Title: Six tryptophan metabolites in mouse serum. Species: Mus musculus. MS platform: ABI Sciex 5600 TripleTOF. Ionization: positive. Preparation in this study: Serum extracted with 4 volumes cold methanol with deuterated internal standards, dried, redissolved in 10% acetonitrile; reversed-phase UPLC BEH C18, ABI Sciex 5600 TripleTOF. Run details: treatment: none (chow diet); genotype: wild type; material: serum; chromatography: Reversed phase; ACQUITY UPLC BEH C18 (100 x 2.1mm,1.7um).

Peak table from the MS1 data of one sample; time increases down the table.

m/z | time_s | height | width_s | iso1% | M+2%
782.2814 | 373 | 2.3e2 | 26 | 59 | -
822.2585 | 373 | 1.4e2 | 41 | - | -
332.0990 | 373 | 1.1e2 | 23 | - | -
159.9619 | 373 | 9.3e1 | 28 | - | -
738.4170 | 373 | 8.2e1 | 21 | - | -
707.4096 | 376 | 1.1e3 | 10 | 37 | -
241.1042 | 376 | 1.1e3 | 13 | - | -
140.0677 | 376 | 7.4e2 | 36 | - | -
181.0838 | 376 | 7.3e2 | 10 | - | -
239.0891 | 376 | 6.9e2 | 16 | - | -
771.2911 | 376 | 4.2e2 | 41 | 82 | -
267.1194 | 376 | 4.1e2 | 10 | - | -
237.1090 | 376 | 6.5e1 | 23 | - | -
373.1482 | 378 | 7.0e2 | 8 | - | -
259.1513 | 378 | 3.1e2 | 18 | - | -
311.2063 | 378 | 2.8e2 | 13 | - | -
356.2628 | 378 | 2.4e2 | 10 | - | -
833.2509 | 378 | 2.0e2 | 18 | - | -
243.1214 | 378 | 2.0e2 | 18 | - | -
516.2604 | 378 | 1.5e2 | 18 | - | -
273.1324 | 378 | 1.3e2 | 10 | - | -
812.2758 | 378 | 1.3e2 | 23 | - | -
959.5595 | 378 | 1.3e2 | 18 | - | -
179.1062 | 381 | 8.7e2 | 16 | - | -
253.1035 | 381 | 8.2e2 | 13 | - | -
482.2658 | 381 | 4.4e2 | 10 | - | -
775.4590 | 381 | 2.1e2 | 18 | 105 | -
822.7595 | 381 | 1.8e2 | 18 | - | -
133.1003 | 381 | 1.6e2 | 10 | - | -
848.4846 | 381 | 1.6e2 | 39 | - | -
98.9610 | 381 | 7.2e1 | 26 | - | -
114.9695 | 381 | 7.2e1 | 23 | - | -
483.2892 | 383 | 2.5e2 | 13 | - | -
347.1683 | 383 | 2.5e2 | 13 | - | -
972.5585 | 383 | 2.1e2 | 16 | - | -
971.5575 | 383 | 2.1e2 | 13 | - | -
398.7524 | 383 | 1.7e2 | 16 | - | -
205.0858 | 383 | 1.1e2 | 10 | - | -
68.0114 | 386 | 1.1e3 | 539 | - | -
185.1142 | 386 | 3.5e2 | 10 | - | -
